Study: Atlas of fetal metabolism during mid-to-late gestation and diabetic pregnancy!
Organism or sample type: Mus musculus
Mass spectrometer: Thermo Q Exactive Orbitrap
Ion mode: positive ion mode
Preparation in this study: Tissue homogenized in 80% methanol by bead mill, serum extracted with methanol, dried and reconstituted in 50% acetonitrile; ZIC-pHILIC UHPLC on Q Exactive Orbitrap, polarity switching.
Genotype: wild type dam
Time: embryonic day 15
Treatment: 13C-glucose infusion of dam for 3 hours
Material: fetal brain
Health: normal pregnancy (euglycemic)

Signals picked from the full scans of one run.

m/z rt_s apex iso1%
175.0854 756 3.0e4 -
388.0218 756 2.9e4 -
423.0314 756 2.8e4 -
621.5686 756 2.2e4 -
464.0035 756 1.6e4 -
243.1368 756 1.6e4 -
290.2683 756 1.6e4 -
429.0364 756 1.5e4 -
201.1594 756 1.0e4 -
165.0704 756 9.9e3 -
202.1069 756 8.7e3 -
187.1322 756 6.6e3 -
158.0922 759 1.9e5 8
219.1083 759 5.8e4 -
178.1287 759 5.5e4 -
295.0770 759 2.7e4 -
212.1144 759 1.9e4 -
125.0379 759 1.9e4 -
464.0173 759 1.5e4 -
124.0412 759 1.5e4 -
157.1082 759 1.2e4 -
129.0910 759 9.9e3 -
171.1166 759 9.1e3 -
392.2866 759 9.0e3 -
117.0661 759 8.5e3 -
238.1144 762 5.7e4 -
254.0918 762 3.2e4 -
349.2299 762 3.0e4 -
710.0771 762 2.5e4 -
253.0958 762 2.3e4 -
213.0744 762 1.9e4 -
371.2118 762 1.9e4 -
179.0903 762 1.6e4 -
198.0969 762 1.6e4 -
244.1901 762 1.3e4 -
200.1643 762 9.5e3 -
157.0858 762 7.9e3 -
300.2010 762 7.9e3 -
124.0436 762 6.3e3 -
139.0178 765 1.4e5 -
219.0824 765 8.4e4 -
175.1826 765 5.5e4 -
237.0806 765 2.8e4 -
391.0518 765 1.3e4 -
317.0589 765 1.2e4 -
259.0749 765 9.3e3 -
391.9599 765 8.3e3 -
235.0563 765 7.9e3 -
127.0754 765 6.6e3 -
138.0661 765 5.4e3 -
164.0667 769 1.8e5 12
146.1650 769 7.4e4 -
180.0442 769 4.0e4 -
212.1319 769 2.5e4 -
330.0723 769 1.6e4 -
153.0908 769 9.6e3 -
415.2104 769 8.5e3 -
178.9026 769 6.4e3 -
330.2015 769 5.8e3 -
226.1796 769 5.5e3 -
100.0397 769 5.1e3 -
175.1785 772 1.1e5 -
176.9614 772 9.2e3 -
95.0608 772 8.7e3 -
198.9431 772 8.3e3 -
183.1015 772 7.8e3 -
570.9974 772 6.8e3 -
210.0610 772 6.6e3 -
144.1383 772 6.2e3 -
215.1572 772 5.5e3 -
142.9480 776 6.2e4 -
137.9837 776 4.2e4 -
189.1621 776 3.1e4 -
252.1628 776 2.7e4 -
218.9839 776 2.3e4 -
275.0905 776 2.1e4 -
163.0327 776 1.9e4 -
274.0565 776 1.6e4 -
118.0511 776 9.4e3 -
177.9935 776 8.6e3 -
89.0714 776 8.2e3 -
201.1122 776 7.1e3 -
129.0659 776 6.1e3 -
183.0978 776 5.6e3 -
216.1230 776 5.5e3 -
123.0404 779 1.1e5 -
122.0064 779 4.6e4 14
189.1049 779 3.9e4 -
203.0064 779 3.7e4 -
291.0680 779 1.9e4 -
290.0340 779 1.1e4 -
167.1065 779 8.9e3 -
274.2733 779 8.1e3 -
354.0351 779 8.1e3 -
253.1796 779 7.7e3 -
180.9040 779 7.3e3 -
244.9328 779 7.3e3 -
173.1363 779 7.0e3 -
134.0810 779 7.0e3 -
332.0532 779 6.4e3 -
150.0760 779 5.7e3 -
172.1694 779 5.1e3 -
112.0759 779 4.9e3 -
211.1165 782 4.8e4 23
144.1130 782 4.5e4 -
189.0647 782 3.9e4 -
189.2054 782 2.0e4 -
400.2224 782 1.9e4 -
189.1483 782 1.6e4 -
189.0985 782 1.2e4 -
233.0983 782 1.2e4 -
252.1300 782 1.1e4 -
158.9218 782 9.4e3 -
233.1241 782 7.9e3 -
198.1233 782 6.5e3 -
186.9117 782 6.3e3 -
318.9379 782 6.2e3 -
151.0864 782 5.4e3 -
195.0051 782 5.0e3 -
190.1316 786 7.2e4 -
96.9577 786 1.4e4 -
157.0284 786 1.1e4 -
172.1078 786 1.1e4 -
396.9151 786 1.0e4 -
212.1114 786 1.0e4 -
179.0275 786 9.3e3 -
313.9827 786 8.9e3 -
280.9832 786 8.6e3 -
82.0143 786 7.7e3 -
336.9144 786 6.9e3 -
220.1326 786 6.3e3 -
113.0963 786 5.0e3 -
236.1122 786 4.7e3 -
451.1185 789 7.2e4 22
473.1010 789 3.4e4 -
189.1274 789 3.0e4 -
189.1075 789 2.3e4 -
220.9249 789 2.0e4 -
400.8863 789 1.0e4 -
260.0101 789 6.3e3 -
157.0800 793 7.7e3 -
495.0833 793 5.9e3 -
178.1152 793 4.8e3 -
239.9320 797 9.0e3 -
140.0211 797 6.8e3 -
217.9498 800 1.8e4 -
201.9726 800 1.4e4 -
197.0085 800 1.4e4 -
312.9995 800 6.8e3 -
177.0545 800 6.2e3 -
212.1784 804 4.0e4 -
223.9541 804 1.3e4 -
322.9096 804 8.2e3 -
270.1806 804 6.0e3 -
161.0920 804 5.1e3 -
212.0146 807 5.9e4 -
164.0082 807 7.0e3 -
112.0508 807 5.3e3 -
91.0542 807 4.6e3 -
111.0807 811 4.0e3 -
242.9990 814 1.0e4 -
171.1724 814 5.7e3 -
121.9732 814 4.5e3 -
252.0485 814 4.4e3 -
196.1176 814 3.9e3 -
212.0599 818 4.8e4 -
203.0525 818 8.6e3 -
143.0484 818 6.6e3 -
196.9667 818 4.0e3 -
225.0199 818 4.0e3 -
621.3178 821 5.5e3 -
171.1203 821 4.3e3 -
226.0972 821 3.6e3 -
261.1205 825 3.2e4 -
274.9307 825 7.2e3 -
290.9049 825 5.4e3 -
118.0907 825 4.3e3 -
284.2944 825 3.8e3 -
274.9588 828 6.6e4 -
262.8877 828 6.4e4 -
279.9142 828 3.6e4 -
284.8696 828 3.2e4 -
325.8957 828 8.5e3 -
104.0825 828 7.2e3 -
118.1004 828 6.6e3 -
469.0199 828 6.3e3 -
495.8477 828 4.2e3 -
101.0601 828 3.9e3 -
212.0113 832 4.4e4 -
306.8514 832 1.0e4 -
360.9053 832 9.2e3 -
277.0944 832 8.7e3 -
320.9274 832 6.8e3 -
278.8614 832 6.7e3 -
366.9098 832 6.0e3 -
300.8434 832 5.6e3 -
274.1756 832 5.3e3 -
473.9755 832 5.2e3 -
344.9279 832 5.2e3 -
166.0497 832 3.9e3 -
300.2008 832 3.8e3 -
243.1372 835 5.7e3 -
143.0701 835 4.2e3 -
354.9249 842 9.1e4 -
359.8802 842 3.3e4 -
337.8983 846 1.3e5 -
212.0147 846 3.8e4 -
342.8537 846 3.3e4 -
364.8356 846 2.7e4 -
212.0516 846 1.6e4 -
400.8952 846 1.1e4 -
386.8173 846 8.0e3 -
405.8496 846 7.2e3 -
416.8717 846 7.0e3 -
342.2014 846 6.7e3 -
331.9436 846 6.4e3 -
280.2628 846 4.5e3 -
153.0505 846 4.4e3 -
212.0906 850 7.1e4 -
710.0775 850 9.5e3 -
225.0199 850 4.8e3 -
118.0821 853 4.7e3 -
104.0992 857 7.4e3 -
223.9858 857 5.7e3 -
171.0890 857 5.0e3 -
123.1169 857 4.4e3 -
296.0508 857 4.0e3 -
216.1230 860 5.3e3 -
204.1593 860 3.7e3 -
134.0448 864 3.8e3 -
212.1199 867 6.9e3 -
240.1704 867 5.3e3 -
187.9448 867 4.3e3 -
212.1307 871 3.7e4 -
434.8911 874 2.1e4 -
417.8644 874 9.1e3 -
311.9441 874 7.7e3 -
497.8868 874 7.6e3 -
439.8465 874 5.9e3 -
232.1176 874 5.1e3 -
355.9445 874 4.0e3 -
220.1772 878 3.6e3 -
136.0215 881 4.3e4 -
239.9638 881 9.9e3 -
437.9242 881 6.7e3 -
203.9935 881 4.9e3 -
245.0195 881 4.5e3 -
100.0247 881 4.4e3 -
141.0508 885 4.4e4 12
212.0151 885 3.9e4 -
304.9362 885 8.1e3 -
118.0526 885 7.2e3 -
104.0594 885 6.4e3 -
116.0021 885 4.7e3 -
212.0620 888 4.5e4 -
212.1050 888 3.3e4 -
247.9824 888 8.8e3 -
261.9454 888 6.8e3 -
118.0727 888 6.8e3 -
185.1536 888 4.9e3 -
137.9802 888 4.7e3 -
373.9443 892 1.2e4 -
199.0143 892 4.0e3 -
195.9740 896 7.1e3 -
171.1717 896 4.8e3 -
136.0215 899 4.2e4 -
260.9971 899 5.6e3 -
352.9707 899 5.0e3 -
226.1795 899 4.8e3 -
325.9600 899 4.5e3 -
168.0436 899 4.4e3 -
91.0542 899 4.2e3 -
101.0601 899 3.9e3 -
156.1382 899 3.5e3 -
284.1962 903 2.1e4 -
403.9370 903 7.3e3 -
223.9798 903 5.2e3 -
313.9542 903 4.8e3 -
233.9673 906 1.3e4 -
370.9813 906 1.3e4 -
118.1206 906 7.2e3 -
200.1643 906 5.7e3 -
198.0008 910 3.0e4 -
250.9938 910 2.9e4 -
452.8801 910 1.0e4 -
212.0747 910 8.9e3 -
257.9669 910 7.6e3 -
199.9798 910 5.8e3 -
419.9140 910 4.9e3 -
259.9624 910 4.3e3 -
375.9365 913 2.0e4 -
173.0168 913 1.4e4 -
277.9570 913 9.0e3 -
104.0428 913 6.1e3 -
294.0246 913 6.1e3 -
212.0151 917 3.3e4 -
346.9812 917 2.5e4 20
378.8998 917 1.5e4 -
174.0008 917 1.4e4 -
453.9021 917 7.9e3 -
216.0478 917 7.5e3 -
454.8686 917 6.1e3 -
275.9776 917 6.1e3 -
150.0266 917 4.4e3 -
250.1799 917 4.0e3 -
370.2332 917 3.7e3 -
257.1530 921 3.8e4 -
351.9366 921 2.8e4 16
256.9831 921 8.8e3 -
437.8985 921 5.5e3 -
545.9980 921 5.1e3 -
230.1743 921 4.0e3 -
220.1773 921 3.8e3 -
167.0469 921 3.4e3 -
197.0167 924 6.2e4 -
193.0946 924 6.0e4 8
209.0687 924 4.3e4 -
273.9595 924 4.1e4 -
274.9935 924 2.3e4 -
251.9777 924 1.9e4 -
274.9434 924 1.5e4 -
212.1366 924 1.5e4 -
300.9223 924 1.0e4 -
269.0039 924 9.2e3 -
432.8865 924 7.7e3 -
240.0477 924 7.3e3 -
156.0026 924 4.6e3 -
212.0495 928 8.6e3 -
212.1202 928 6.0e3 -
264.1587 928 5.9e3 -
212.0711 931 7.5e3 -
171.9928 931 6.2e3 -
400.8842 931 5.6e3 -
179.0103 931 5.4e3 -
188.9577 931 4.5e3 -
235.9775 931 3.5e3 -
418.8923 935 2.3e4 21
159.1684 935 1.4e4 -
335.1569 935 5.7e3 -
156.9905 935 5.6e3 -
155.9900 935 4.8e3 -
198.0166 935 3.8e3 -
202.0684 939 1.7e4 -
405.1987 939 8.8e3 -
212.0700 939 7.8e3 -
215.0761 939 6.3e3 -
220.1325 939 4.6e3 -
204.1596 939 3.9e3 -
212.1114 942 8.2e3 -
184.1332 942 5.7e3 -
238.8982 942 4.6e3 -
103.0870 942 4.4e3 -
138.0661 942 4.4e3 -
158.1651 946 1.8e5 -
297.9596 946 2.8e4 -
374.9026 946 2.4e4 -
536.8624 946 5.4e3 -
415.2103 946 4.7e3 -
118.0908 946 4.2e3 -
142.9385 946 4.2e3 -
212.1054 949 3.2e4 -
126.0526 949 2.1e4 -
178.9685 949 6.9e3 -
222.9460 949 6.8e3 -
200.2010 949 5.0e3 -
217.0818 949 4.7e3 -
218.0420 949 3.9e3 -
284.2942 949 3.6e3 -
203.9555 953 3.6e4 -
219.9826 953 3.0e4 -
120.0237 953 1.1e4 -
199.9958 953 1.0e4 -
222.9207 953 8.3e3 -
359.9214 953 7.1e3 -
161.9986 953 5.9e3 -
340.0282 953 4.8e3 -
243.9650 953 4.6e3 -
216.1593 953 3.9e3 -
215.9732 956 8.2e3 -
438.8396 956 6.9e3 -
458.8852 956 6.9e3 -
356.0051 956 6.8e3 -
178.9028 956 6.5e3 -
115.0949 956 4.5e3 -
212.1740 960 2.7e4 -
196.9667 960 9.1e3 -
251.0541 960 6.4e3 -
102.0133 960 6.4e3 -
266.9142 960 5.7e3 -
144.0428 960 5.5e3 -
240.9183 960 5.4e3 -
91.0545 960 3.9e3 -
162.0704 963 8.9e3 -
160.9012 963 5.4e3 -
296.9256 967 2.5e4 -
422.8641 967 1.3e4 -
218.8952 967 1.2e4 -
212.0748 967 9.2e3 -
212.1159 967 7.9e3 -
384.9047 967 7.6e3 -
